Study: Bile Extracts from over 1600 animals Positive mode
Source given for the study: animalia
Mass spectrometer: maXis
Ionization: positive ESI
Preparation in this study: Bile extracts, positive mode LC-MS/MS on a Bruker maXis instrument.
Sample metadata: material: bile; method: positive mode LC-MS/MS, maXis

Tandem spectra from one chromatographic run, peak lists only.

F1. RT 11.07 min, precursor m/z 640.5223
97.098 43
121.097 53
137.045 39
140.066 80
264.267 141
265.271 67
282.277 78
329.219 39
362.303 831
363.305 148
622.578 61
622.617 48
638.504 47
640.526 999

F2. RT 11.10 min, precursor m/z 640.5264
98.058 36
135.111 24
140.049 23
140.068 51
264.265 79
318.279 45
345.300 21
362.301 584
363.308 190
364.313 33
622.601 27
637.546 29
638.563 28
640.528 999

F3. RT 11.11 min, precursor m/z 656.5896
147.109 91
161.129 97
175.138 76
253.161 63
290.207 148
291.082 61
291.107 93
291.160 398
292.165 70
369.348 82
370.357 132
404.371 61
654.572 117
656.594 999

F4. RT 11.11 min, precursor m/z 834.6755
158.957 111
225.069 71
226.946 122
289.074 52
466.285 65
701.521 108
703.566 120
766.573 54
801.605 62
831.609 57
831.646 77
831.712 96
832.641 105
834.685 999

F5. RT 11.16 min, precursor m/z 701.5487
184.070 165
317.210 496
318.207 112
319.221 212
331.182 271
332.195 101
333.199 435
335.189 122
629.555 95
630.549 265
631.555 130
699.533 239
699.614 134
701.544 999

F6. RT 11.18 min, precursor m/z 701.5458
149.131 71
184.066 202
317.206 685
319.224 340
331.178 204
332.190 166
333.201 620
334.208 92
335.172 82
335.213 216
630.554 174
631.569 108
699.539 135
701.549 999

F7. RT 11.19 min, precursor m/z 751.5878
223.133 124
333.196 133
365.229 200
381.226 131
381.257 152
382.266 114
383.240 507
384.244 163
387.212 136
663.496 132
686.606 354
748.582 195
749.581 403
751.583 999

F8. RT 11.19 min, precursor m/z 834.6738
158.961 177
317.181 84
331.190 269
332.196 95
369.356 85
630.536 81
699.517 263
701.556 157
831.562 77
831.603 120
831.645 116
832.648 105
832.693 125
834.679 999

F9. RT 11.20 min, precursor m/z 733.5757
195.060 140
211.089 119
363.212 137
365.224 810
366.227 235
367.115 98
367.209 999
368.200 194
662.583 150
662.620 151
730.642 151
731.516 84
731.570 239
733.577 663

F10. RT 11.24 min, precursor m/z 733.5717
195.089 30
211.092 29
251.119 29
265.135 32
363.202 21
365.226 999
366.228 206
367.205 633
368.212 120
662.608 29
730.609 27
731.541 35
731.610 49
733.575 555

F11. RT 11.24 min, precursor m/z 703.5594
184.067 365
317.215 160
319.222 267
321.236 109
331.185 120
333.194 498
334.185 94
335.213 329
337.193 55
700.523 100
700.623 120
701.448 60
701.537 504
703.561 999

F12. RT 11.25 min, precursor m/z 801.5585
279.187 80
365.227 974
366.227 180
433.259 83
733.466 145
733.571 999
734.497 130
734.580 674
735.532 112
735.585 314
735.645 85
797.797 130
798.629 161
799.682 171

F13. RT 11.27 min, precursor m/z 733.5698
251.125 24
265.142 40
365.227 999
366.191 41
366.231 203
367.207 339
368.210 44
730.565 21
731.554 29
731.595 23
733.570 559

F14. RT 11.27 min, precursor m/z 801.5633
365.228 760
366.215 135
369.349 71
433.219 58
733.572 999
734.577 422
735.536 112
735.587 297
736.589 86
798.648 59
798.716 63
799.391 64
799.586 79
799.672 124

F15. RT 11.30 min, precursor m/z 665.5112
252.268 50
264.273 31
297.164 999
298.170 205
621.521 25
662.596 80
663.499 31
663.568 37
665.517 511

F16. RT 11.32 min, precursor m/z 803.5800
365.225 378
366.226 96
367.187 142
367.243 750
368.230 109
368.253 110
733.574 463
734.577 293
735.444 92
735.589 999
736.594 735
737.598 167
799.623 82
801.610 84

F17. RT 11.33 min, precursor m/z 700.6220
133.092 125
184.074 257
317.205 171
319.227 470
331.182 434
333.150 128
333.205 833
335.166 197
335.223 831
630.547 247
697.613 126
698.436 130
698.624 121
700.622 999

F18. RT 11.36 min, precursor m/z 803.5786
365.228 158
367.245 492
368.249 170
670.524 72
670.612 461
671.583 105
733.572 183
734.552 92
734.595 70
735.585 999
736.480 79
736.594 622
737.591 145
801.654 101

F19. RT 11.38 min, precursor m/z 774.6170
403.243 230
405.238 227
405.261 272
437.301 181
703.554 147
705.580 277
706.524 231
706.625 999
707.625 408
708.641 151
771.596 227
771.627 215
772.596 229
774.613 230

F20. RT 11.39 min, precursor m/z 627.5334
252.262 92
261.146 54
264.142 54
264.212 70
264.266 999
265.266 136
282.275 185
343.240 64
345.280 50
596.424 38
625.475 162
625.532 116
625.605 80
627.540 90

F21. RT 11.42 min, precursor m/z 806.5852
367.241 116
434.306 37
437.292 51
670.612 999
671.510 53
671.616 477
672.596 93
674.613 43
735.444 50
735.587 163
736.444 38
736.599 95
736.614 103
737.585 115

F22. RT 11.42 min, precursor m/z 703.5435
184.069 193
317.206 69
321.241 72
331.182 91
332.184 60
333.205 135
335.182 999
336.183 243
336.222 66
337.200 116
337.236 126
700.586 105
701.546 264
703.552 667

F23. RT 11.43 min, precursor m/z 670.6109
668.558 8
670.609 999

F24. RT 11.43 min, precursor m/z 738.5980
351.251 27
367.241 359
368.246 143
670.609 999
671.613 419
672.614 97
674.600 32
735.590 321
736.596 228
738.604 24

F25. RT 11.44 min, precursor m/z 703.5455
184.072 187
317.210 91
319.233 70
321.235 73
333.207 191
335.183 999
335.216 399
336.190 208
336.222 93
337.234 190
699.620 64
700.612 101
701.542 332
701.607 106

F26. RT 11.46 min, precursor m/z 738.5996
367.172 22
367.244 330
368.247 113
369.249 27
670.433 23
670.609 999
671.615 519
672.620 135
674.612 23
735.587 251
736.588 211

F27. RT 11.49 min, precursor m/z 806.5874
367.222 71
368.253 41
435.298 36
437.248 97
670.458 83
670.612 999
671.508 78
671.618 425
672.549 35
672.622 125
674.597 59
735.582 126
736.581 39
803.594 38

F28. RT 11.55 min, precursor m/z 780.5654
408.237 39
409.252 53
411.210 49
415.239 52
644.437 45
644.474 43
644.590 999
645.464 45
645.599 537
646.522 52
646.573 65
646.618 114
777.610 68
778.562 44

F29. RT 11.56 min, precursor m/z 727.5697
217.081 138
357.200 187
358.208 97
359.217 999
360.214 200
361.225 90
662.482 92
662.603 413
663.624 110
666.497 113
685.422 182
686.440 115
725.547 161
725.613 126

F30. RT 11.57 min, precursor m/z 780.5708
362.211 48
411.226 55
415.235 103
634.465 48
644.452 43
644.589 999
645.592 579
646.585 88
647.522 50
716.557 44
777.609 58
778.609 88
778.678 71
778.746 51
